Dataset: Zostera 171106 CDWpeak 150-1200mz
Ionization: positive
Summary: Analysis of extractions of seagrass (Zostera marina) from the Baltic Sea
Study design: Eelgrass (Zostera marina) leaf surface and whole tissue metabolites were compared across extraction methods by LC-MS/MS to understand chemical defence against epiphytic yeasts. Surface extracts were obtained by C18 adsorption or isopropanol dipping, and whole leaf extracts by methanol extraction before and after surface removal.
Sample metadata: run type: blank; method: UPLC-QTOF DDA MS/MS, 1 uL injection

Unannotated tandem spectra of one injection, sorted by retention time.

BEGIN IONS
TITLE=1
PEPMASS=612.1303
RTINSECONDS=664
416.047 6
401.992 15
400.991 15
358.068 20
357.078 29
357.061 39
356.073 100
355.073 81
342.026 6
284.049 6
283.057 7
282.055 12
281.073 11
281.053 26
269.004 16
268.000 44
267.003 54
223.082 14
222.083 30
221.094 16
221.086 34
221.077 12
END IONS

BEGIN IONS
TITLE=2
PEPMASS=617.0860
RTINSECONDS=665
605.360 35
605.340 100
600.539 28
578.470 31
555.522 32
530.739 34
525.482 37
513.945 27
475.326 28
443.278 50
368.214 61
364.376 45
353.268 27
337.373 40
315.312 30
281.045 49
278.292 50
275.121 27
252.278 30
END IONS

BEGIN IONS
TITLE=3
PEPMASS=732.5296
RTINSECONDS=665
602.521 6
601.521 8
574.500 10
573.503 9
565.510 6
553.504 9
552.512 9
551.499 26
505.406 5
489.360 6
476.359 13
476.340 18
475.365 15
475.344 100
461.337 14
453.368 25
453.349 7
447.312 11
440.358 5
425.332 7
239.253 6
181.082 38
END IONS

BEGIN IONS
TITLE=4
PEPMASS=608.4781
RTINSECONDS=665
401.986 3
400.996 8
357.076 11
357.062 4
356.073 26
355.070 100
326.968 4
282.049 5
281.053 28
269.004 3
267.992 3
267.001 37
222.080 4
221.085 39
207.033 3
END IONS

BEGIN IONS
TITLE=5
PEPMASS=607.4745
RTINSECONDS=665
415.049 5
415.034 4
400.985 10
356.069 15
355.070 100
326.978 5
281.054 27
267.001 30
222.089 4
221.086 29
END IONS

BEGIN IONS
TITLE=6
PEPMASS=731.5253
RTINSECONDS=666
689.568 5
574.495 13
573.515 8
573.498 14
573.465 10
565.514 6
559.474 7
552.525 14
552.512 7
551.506 22
551.472 5
489.359 6
476.348 42
476.329 12
475.388 6
475.340 100
461.330 8
454.377 5
454.360 8
453.358 23
210.090 7
181.088 37
END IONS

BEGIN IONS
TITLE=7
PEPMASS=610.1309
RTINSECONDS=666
608.561 1
608.537 6
571.495 2
417.043 2
415.044 4
402.981 1
401.989 2
400.985 6
357.090 1
357.068 13
356.069 26
355.071 100
326.967 2
282.056 6
281.052 30
269.004 4
267.998 8
267.001 38
255.225 1
223.066 1
222.087 6
221.085 37
END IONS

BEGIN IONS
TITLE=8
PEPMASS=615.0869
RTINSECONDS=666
607.764 37
576.497 39
575.574 89
574.545 40
560.721 35
551.166 40
510.038 53
496.051 37
396.248 36
390.757 45
358.072 97
357.081 69
356.072 33
355.078 39
354.780 44
295.158 45
285.048 67
270.011 39
269.997 51
268.004 100
225.082 47
167.069 53
END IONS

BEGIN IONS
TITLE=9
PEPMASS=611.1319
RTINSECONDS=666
609.516 2
571.512 3
417.029 3
415.030 3
402.994 2
400.997 2
400.983 5
358.063 4
357.078 4
357.065 11
356.070 27
355.071 100
282.057 7
281.052 26
268.996 5
268.010 4
268.001 10
266.999 41
223.081 6
222.087 9
221.084 33
207.023 2
END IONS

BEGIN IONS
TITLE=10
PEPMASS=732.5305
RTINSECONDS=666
717.585 8
686.538 5
675.197 7
579.550 9
574.484 14
573.556 8
573.509 7
573.483 18
565.532 5
552.505 32
551.509 45
489.351 26
476.376 14
476.342 49
475.356 36
475.335 100
467.385 5
461.334 12
454.359 14
453.362 17
378.195 5
181.084 29
END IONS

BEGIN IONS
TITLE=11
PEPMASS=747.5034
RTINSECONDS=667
713.575 53
709.584 100
688.686 64
660.847 91
594.501 53
568.931 64
549.793 89
549.393 62
490.902 57
478.504 53
462.293 60
441.335 55
430.383 51
391.299 55
337.169 53
313.270 55
294.177 55
283.263 55
248.235 91
211.097 64
193.107 60
183.039 87
END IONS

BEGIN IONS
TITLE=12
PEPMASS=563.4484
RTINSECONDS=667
553.781 67
441.812 100
426.974 93
195.097 96
193.208 84
END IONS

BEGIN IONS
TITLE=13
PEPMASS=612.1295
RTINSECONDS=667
572.512 9
540.989 7
416.064 8
373.117 10
359.069 8
359.002 8
357.074 48
357.059 15
356.073 100
355.074 96
355.059 42
326.968 9
284.267 7
283.051 19
282.055 37
281.057 30
268.996 20
267.998 21
267.005 61
222.097 15
222.085 32
221.088 74
END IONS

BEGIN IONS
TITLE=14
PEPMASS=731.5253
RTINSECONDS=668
602.506 4
601.507 4
579.530 5
573.497 21
573.476 14
552.531 11
552.510 17
551.516 35
551.495 16
503.363 8
489.364 10
476.355 40
476.336 21
475.343 100
475.323 29
461.319 10
453.360 11
447.300 5
393.304 4
369.274 5
245.743 4
181.082 45
END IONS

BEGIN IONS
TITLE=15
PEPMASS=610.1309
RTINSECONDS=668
608.533 9
415.033 4
402.973 3
401.015 2
400.995 3
400.976 3
371.118 2
358.066 2
357.073 21
356.074 24
355.071 100
326.973 3
283.056 3
282.051 5
281.054 24
268.993 2
267.999 7
267.000 34
223.084 3
222.087 9
221.083 30
207.034 2
END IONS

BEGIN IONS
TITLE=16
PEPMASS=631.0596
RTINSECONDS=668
614.579 68
586.670 79
585.457 59
559.441 62
552.515 71
537.342 62
486.968 56
483.293 71
477.331 71
454.505 76
449.306 65
427.210 53
427.149 59
420.304 68
367.230 53
356.710 65
354.818 100
351.176 82
322.895 76
269.234 68
228.134 56
199.174 56
END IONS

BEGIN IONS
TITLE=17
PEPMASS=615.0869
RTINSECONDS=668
605.761 35
575.485 72
542.582 55
493.061 39
475.278 35
474.335 37
405.012 42
359.084 58
359.062 76
358.066 100
354.337 38
346.249 35
346.171 44
343.220 72
337.357 58
321.250 34
311.285 37
271.975 34
243.125 44
238.808 46
226.078 55
191.019 56
END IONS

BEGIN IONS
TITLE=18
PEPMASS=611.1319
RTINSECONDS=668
403.987 3
400.980 7
359.059 3
358.079 3
358.068 5
357.068 21
356.075 43
355.071 100
326.964 7
283.044 3
282.056 9
281.061 10
281.047 18
269.003 4
268.009 5
267.999 11
267.002 29
266.991 7
223.084 3
222.086 11
221.088 32
221.077 15
END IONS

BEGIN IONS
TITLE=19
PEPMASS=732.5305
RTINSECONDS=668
717.356 11
574.476 10
573.495 57
553.510 13
552.520 18
552.498 10
551.528 25
551.499 37
503.366 20
478.166 7
477.348 9
476.347 60
475.360 63
475.336 100
461.328 21
453.365 39
447.301 18
392.459 18
310.282 7
182.088 16
181.086 35
165.171 10
END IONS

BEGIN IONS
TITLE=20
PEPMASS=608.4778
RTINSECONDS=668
415.042 6
400.983 8
357.060 7
356.070 17
355.069 100
282.055 7
281.063 6
281.054 12
268.001 6
267.001 32
223.080 4
221.085 37
END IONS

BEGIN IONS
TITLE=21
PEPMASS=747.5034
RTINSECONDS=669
747.492 75
708.607 92
650.653 59
640.000 47
577.389 49
575.441 45
547.382 43
519.362 47
515.041 51
491.302 45
490.407 55
419.485 92
339.294 53
311.298 86
308.180 47
306.833 47
291.151 100
283.273 71
281.258 63
269.249 54
242.132 47
197.057 65
END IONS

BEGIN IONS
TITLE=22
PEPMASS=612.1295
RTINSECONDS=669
572.507 24
571.497 14
497.391 15
490.065 9
401.985 12
358.059 10
357.082 27
357.064 54
357.046 16
356.067 84
355.069 100
337.243 9
283.053 37
281.056 20
268.990 11
268.003 33
267.012 8
266.996 36
223.078 14
222.089 31
221.084 89
207.029 8
END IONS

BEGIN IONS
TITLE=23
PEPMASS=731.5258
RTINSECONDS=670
601.515 5
574.518 3
574.492 12
574.465 4
573.492 23
553.494 5
551.507 29
545.432 3
542.295 2
503.368 3
490.374 4
490.361 3
489.368 17
476.360 14
476.339 13
475.342 100
461.320 6
454.369 2
453.355 18
267.128 3
239.240 5
181.084 37
END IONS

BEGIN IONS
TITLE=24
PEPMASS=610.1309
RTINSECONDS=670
608.541 5
608.517 6
571.494 3
417.047 3
416.054 3
415.039 3
400.990 7
371.114 3
357.080 5
357.065 5
356.073 21
355.072 100
326.968 3
282.051 6
281.052 25
268.998 3
268.008 4
267.001 29
223.084 3
223.072 3
222.086 8
221.085 28
END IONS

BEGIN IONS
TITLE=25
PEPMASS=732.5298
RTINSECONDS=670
601.535 6
579.527 6
574.504 11
573.522 6
573.488 22
565.508 7
553.500 6
551.520 11
551.499 12
490.361 9
477.359 9
476.356 19
476.339 21
475.345 100
475.312 11
461.320 6
454.367 5
453.376 10
453.350 25
182.089 6
181.086 20
181.078 13
END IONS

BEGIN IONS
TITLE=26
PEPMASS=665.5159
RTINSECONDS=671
650.661 11
628.557 8
558.133 10
498.998 9
460.384 7
410.257 9
393.303 8
382.296 8
312.297 13
311.307 66
311.293 100
309.283 9
283.274 46
283.257 61
281.245 7
275.929 8
END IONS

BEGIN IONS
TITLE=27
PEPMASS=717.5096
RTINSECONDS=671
691.473 24
618.483 22
606.442 22
588.520 48
587.508 86
586.312 21
573.502 24
566.517 65
565.523 97
538.494 19
475.344 57
462.351 22
461.313 40
456.710 18
455.095 48
447.304 60
439.346 17
439.278 22
433.294 34
405.266 24
239.233 18
153.053 100
END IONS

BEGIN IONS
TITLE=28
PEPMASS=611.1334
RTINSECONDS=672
609.537 5
572.511 5
571.508 11
415.049 6
415.031 4
400.990 5
358.072 6
357.089 4
357.068 24
357.055 7
356.077 41
356.058 13
355.069 100
326.968 4
282.057 14
281.054 29
269.004 6
268.005 21
266.998 29
255.239 5
222.095 7
221.085 37
END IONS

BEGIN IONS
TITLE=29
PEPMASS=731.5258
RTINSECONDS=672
601.518 4
574.498 8
573.488 30
552.523 8
552.502 7
551.514 22
551.496 8
504.400 5
503.388 5
489.351 4
477.378 5
476.357 5
476.339 8
475.345 100
467.365 3
461.337 4
454.364 6
453.356 13
239.237 4
182.082 4
181.088 7
181.079 14
END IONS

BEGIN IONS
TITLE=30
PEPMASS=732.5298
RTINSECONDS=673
602.531 8
574.496 22
573.493 24
560.417 8
552.507 8
551.520 10
551.500 14
503.370 8
489.355 7
477.345 6
476.346 39
475.341 100
461.348 6
461.322 6
453.365 19
447.313 9
439.351 5
239.244 6
239.228 4
181.093 5
181.083 30
151.154 4
END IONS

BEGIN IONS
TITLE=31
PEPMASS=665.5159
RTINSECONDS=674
630.564 8
628.564 10
591.175 13
515.658 8
471.353 18
466.189 7
457.331 6
436.294 7
435.350 7
388.739 12
375.346 9
311.300 56
309.287 10
283.286 11
283.263 100
END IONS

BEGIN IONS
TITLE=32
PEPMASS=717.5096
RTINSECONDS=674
676.541 18
659.473 21
649.397 17
588.520 72
587.556 19
587.501 100
565.554 18
565.531 40
543.495 22
476.339 16
464.400 18
461.328 95
461.307 29
448.317 29
447.309 79
439.347 48
433.283 23
356.728 21
347.223 21
181.087 23
169.039 34
153.055 27
END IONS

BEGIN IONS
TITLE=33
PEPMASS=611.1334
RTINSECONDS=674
609.550 32
573.522 12
571.506 14
400.986 12
358.068 11
357.093 10
357.078 16
357.066 20
356.075 63
355.069 100
311.299 9
283.053 8
281.055 33
268.014 9
267.995 14
267.004 45
266.991 24
223.081 9
221.095 18
221.086 47
221.077 18
198.998 9
END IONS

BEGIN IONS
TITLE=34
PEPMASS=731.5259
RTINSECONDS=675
601.520 8
574.492 14
573.497 18
573.474 12
565.529 6
559.475 7
552.510 14
551.505 34
489.353 14
477.350 11
477.318 7
476.347 23
476.331 22
475.353 63
475.335 100
461.322 13
454.349 9
453.354 34
447.315 7
239.240 6
181.103 8
181.084 42
END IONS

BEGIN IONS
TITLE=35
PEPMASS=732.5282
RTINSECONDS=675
579.542 5
574.471 5
573.485 12
552.500 13
551.503 28
489.362 18
489.337 5
485.117 6
477.345 18
476.350 20
475.341 100
461.368 9
461.324 6
453.369 8
453.343 7
448.308 6
447.304 7
425.350 5
293.203 5
279.243 8
239.237 6
181.081 35
END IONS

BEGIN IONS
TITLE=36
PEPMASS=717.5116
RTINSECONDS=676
621.729 32
587.515 64
587.500 21
582.547 26
579.545 16
566.513 25
565.545 29
565.519 88
461.338 23
447.314 100
447.288 21
445.302 20
433.302 29
426.330 46
425.336 21
425.267 28
405.240 20
398.113 20
291.204 16
229.143 22
185.083 15
153.056 35
END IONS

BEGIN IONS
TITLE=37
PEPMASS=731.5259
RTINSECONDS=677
731.522 8
698.552 4
574.504 6
574.480 8
573.504 21
573.480 10
552.516 8
551.515 16
551.492 8
503.371 4
489.346 8
481.321 4
476.370 4
476.355 9
476.338 7
476.325 6
475.344 100
454.371 4
453.362 19
447.291 5
213.224 6
181.081 39
END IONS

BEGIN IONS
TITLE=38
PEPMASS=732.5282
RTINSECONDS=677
601.524 6
579.355 5
574.497 13
573.490 22
552.512 7
551.540 5
551.516 16
551.475 8
537.495 5
489.342 14
477.326 15
476.353 30
476.340 15
475.355 43
475.339 100
461.338 8
454.882 6
454.370 10
453.368 16
453.347 7
239.243 7
181.081 27
END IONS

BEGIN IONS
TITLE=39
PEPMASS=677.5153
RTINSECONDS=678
643.572 43
642.600 68
640.582 58
640.566 51
619.356 42
567.155 45
565.786 85
535.358 40
533.394 77
531.455 45
519.372 49
508.339 51
481.250 42
447.200 45
439.294 43
427.135 40
404.145 55
398.279 53
355.291 51
297.286 100
231.113 40
195.068 47
END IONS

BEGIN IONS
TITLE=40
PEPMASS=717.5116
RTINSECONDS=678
680.602 19
601.527 32
587.536 42
587.510 27
587.488 29
573.447 16
565.566 22
565.523 55
559.472 17
527.360 16
475.347 25
462.326 39
461.325 86
447.312 100
447.288 16
441.338 18
433.295 36
425.338 25
417.309 26
394.317 21
361.231 15
327.289 19
END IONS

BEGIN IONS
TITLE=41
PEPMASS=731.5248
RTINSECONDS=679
579.528 5
574.501 9
573.495 17
573.476 5
551.504 34
490.354 4
489.363 8
481.390 4
477.352 4
476.364 14
476.344 18
476.322 7
475.342 100
462.333 4
461.328 7
453.391 4
453.354 18
447.312 7
270.255 4
239.234 5
182.091 4
181.083 42
END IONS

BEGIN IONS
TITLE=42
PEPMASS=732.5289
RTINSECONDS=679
579.543 4
574.511 7
574.485 6
573.497 24
573.473 11
553.517 11
552.516 5
551.529 5
551.500 23
503.377 8
476.365 7
476.346 14
476.333 5
475.341 100
467.374 6
462.319 5
461.330 6
453.359 12
447.297 8
439.352 4
182.089 8
181.085 35
END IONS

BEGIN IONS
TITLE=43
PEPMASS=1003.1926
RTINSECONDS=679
969.725 52
956.953 58
841.506 54
771.190 56
746.716 77
658.592 44
631.515 50
613.487 77
543.327 46
537.343 46
508.752 50
460.282 50
455.885 75
427.755 44
365.164 44
343.022 81
341.016 100
318.096 56
304.050 44
282.048 44
269.005 52
267.973 44
END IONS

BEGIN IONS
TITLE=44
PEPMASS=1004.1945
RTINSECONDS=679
989.209 42
988.879 42
714.079 59
612.952 38
537.532 100
525.789 49
521.356 62
457.271 36
451.215 47
427.239 40
425.253 36
384.091 60
373.093 42
357.070 66
349.192 47
331.794 45
317.153 42
305.007 38
285.914 34
285.005 40
272.973 62
270.263 47
END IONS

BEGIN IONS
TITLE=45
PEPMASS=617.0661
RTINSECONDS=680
575.503 45
548.462 21
547.443 29
462.930 26
454.320 32
448.354 57
447.850 27
445.334 33
365.276 24
337.362 21
336.873 21
321.238 20
299.074 20
289.080 30
272.006 23
269.256 24
263.239 20
255.246 39
249.058 22
225.076 100
214.979 26
159.074 21
END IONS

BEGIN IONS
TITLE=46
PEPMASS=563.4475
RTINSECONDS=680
546.481 57
521.468 42
504.373 55
489.518 51
466.479 74
403.989 42
394.325 48
390.781 55
359.165 100
337.140 45
266.297 52
END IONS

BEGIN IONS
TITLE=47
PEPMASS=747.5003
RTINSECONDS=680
708.583 100
631.432 53
607.357 44
603.380 72
584.042 44
577.355 39
532.487 42
517.400 90
500.335 44
497.278 60
492.399 47
413.295 49
409.283 44
359.289 42
349.762 44
331.211 40
324.275 61
311.297 70
309.200 60
309.170 42
205.088 53
169.054 46
END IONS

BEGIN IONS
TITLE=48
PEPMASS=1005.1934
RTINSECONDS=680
1003.289 46
1003.248 58
923.036 54
904.837 69
846.076 100
834.595 46
673.547 42
665.520 56
622.218 58
571.650 48
489.350 44
487.337 40
463.261 54
454.912 37
432.124 50
377.187 46
361.428 69
324.795 42
289.935 100
273.743 54
199.126 46
164.919 38
END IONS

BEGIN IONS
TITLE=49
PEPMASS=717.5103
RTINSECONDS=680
680.526 32
590.744 31
589.508 34
588.509 33
587.513 49
566.517 29
565.533 100
565.514 86
547.330 28
503.394 30
475.345 81
463.252 27
461.338 29
447.310 58
441.378 55
426.331 39
425.373 29
420.160 28
404.874 29
248.156 26
213.114 31
153.055 44
END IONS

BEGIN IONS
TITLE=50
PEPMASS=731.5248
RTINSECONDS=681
729.547 4
574.482 6
573.495 14
565.533 6
552.522 4
551.528 4
551.508 15
491.365 3
477.347 3
476.354 38
475.341 100
462.335 11
461.327 4
454.372 4
453.369 10
453.348 3
448.319 3
447.318 8
447.295 3
421.331 4
293.215 3
181.080 16
END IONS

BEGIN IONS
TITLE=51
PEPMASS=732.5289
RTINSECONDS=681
730.923 6
573.487 31
552.498 6
551.531 13
551.516 29
551.495 6
489.350 14
477.344 8
476.375 7
476.354 26
475.341 100
471.375 7
461.331 11
461.298 7
454.369 5
453.365 27
453.342 8
448.312 6
447.314 12
440.354 6
181.096 9
181.082 23
END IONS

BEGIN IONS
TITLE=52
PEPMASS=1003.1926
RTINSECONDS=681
985.124 45
971.349 52
918.692 54
898.677 45
689.809 73
686.945 39
685.116 41
621.465 43
587.521 54
563.420 79
553.646 63
525.090 50
524.815 59
483.391 41
357.076 40
357.065 100
355.071 81
341.024 98
335.224 41
266.992 52
223.090 39
208.029 48
END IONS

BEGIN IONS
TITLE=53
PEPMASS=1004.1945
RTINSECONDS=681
763.526 100
735.524 65
721.474 55
692.850 100
664.417 60
659.529 80
642.985 65
641.076 62
457.832 62
403.221 68
360.085 65
343.019 82
342.019 57
337.248 55
323.148 60
291.170 57
284.274 80
273.992 85
271.995 52
267.007 82
226.930 60
184.100 52
END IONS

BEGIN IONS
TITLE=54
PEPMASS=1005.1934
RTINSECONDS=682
1003.427 47
830.660 50
761.585 37
727.600 43
702.521 77
684.402 40
656.522 40
639.442 60
570.867 83
560.533 83
499.281 37
497.351 35
489.383 67
422.323 43
407.290 33
393.217 38
385.184 35
335.229 42
318.679 32
311.300 100
283.048 33
211.100 38
END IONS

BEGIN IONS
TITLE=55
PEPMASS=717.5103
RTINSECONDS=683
670.593 30
588.502 35
587.518 86
587.502 78
573.158 29
566.532 65
565.544 40
565.530 41
565.510 56
554.314 36
475.364 61
475.343 56
461.353 30
461.335 100
450.322 53
447.317 49
447.301 32
439.347 55
433.288 76
390.998 35
155.179 30
153.050 39
END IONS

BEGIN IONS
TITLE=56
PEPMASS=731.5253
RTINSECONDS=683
579.537 4
574.481 7
573.495 31
552.516 11
552.502 5
551.526 11
551.506 15
503.368 3
489.364 4
480.533 6
477.349 8
476.364 7
476.332 14
475.342 100
461.328 9
453.361 8
453.341 3
447.306 6
309.287 4
181.084 17
181.077 11
151.149 4
END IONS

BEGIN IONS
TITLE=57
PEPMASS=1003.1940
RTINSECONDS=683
974.234 35
809.823 100
803.604 27
715.704 31
695.153 25
654.617 44
541.183 51
503.403 25
497.331 25
482.329 34
399.203 26
387.819 39
358.076 26
343.009 33
341.043 30
341.015 31
335.846 27
327.983 32
282.052 28
273.182 28
269.019 24
209.029 25
END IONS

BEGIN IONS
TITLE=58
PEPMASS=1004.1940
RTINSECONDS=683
987.118 71
986.208 56
804.967 46
761.525 46
734.866 48
663.426 63
660.945 96
623.243 94
618.425 58
615.018 69
588.514 46
566.088 56
533.388 75
432.087 44
427.213 46
417.651 65
343.020 100
326.282 48
309.276 50
305.228 54
268.999 52
268.003 77
END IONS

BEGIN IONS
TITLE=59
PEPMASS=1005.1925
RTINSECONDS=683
1003.625 81
1003.380 57
1003.313 44
970.792 100
805.075 67
743.997 44
634.608 63
628.487 44
617.133 52
527.209 57
514.851 48
495.317 76
491.349 61
475.894 68
406.359 65
337.880 67
337.386 50
311.294 76
309.279 68
283.268 39
257.213 44
215.938 56
END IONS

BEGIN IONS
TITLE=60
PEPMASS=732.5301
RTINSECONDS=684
602.522 8
575.499 6
574.511 5
574.487 5
573.476 11
570.394 8
559.477 5
552.516 16
551.514 37
537.501 9
505.402 5
489.359 5
476.359 13
476.343 9
475.363 36
475.341 100
462.334 5
462.305 11
453.370 12
453.353 15
315.290 8
181.080 28
END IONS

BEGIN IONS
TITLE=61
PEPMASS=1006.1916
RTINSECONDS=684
986.521 41
986.008 47
731.557 37
730.858 47
688.514 37
667.668 37
633.426 44
610.476 59
576.333 51
557.380 41
509.349 83
508.300 41
479.339 92
444.038 37
442.327 39
437.415 46
425.445 69
395.466 41
311.294 100
309.186 37
282.290 44
271.124 37
END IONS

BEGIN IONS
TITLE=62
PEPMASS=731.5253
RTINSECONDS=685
602.522 5
574.481 5
573.511 16
573.481 10
551.534 9
551.507 28
517.371 5
489.366 8
477.351 8
476.358 14
476.337 16
475.343 100
475.319 19
461.338 14
453.343 15
439.334 6
355.293 5
332.712 5
297.283 10
195.103 5
182.086 6
181.079 33
END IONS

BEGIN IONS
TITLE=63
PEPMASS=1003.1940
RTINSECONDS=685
979.624 90
738.429 69
728.703 62
713.532 50
685.724 50
681.291 48
659.541 71
619.522 50
535.447 67
529.344 67
496.515 88
480.320 56
473.875 73
461.246 65
425.475 92
355.066 65
343.011 100
341.000 87
326.837 54
281.050 63
272.073 52
264.811 48
END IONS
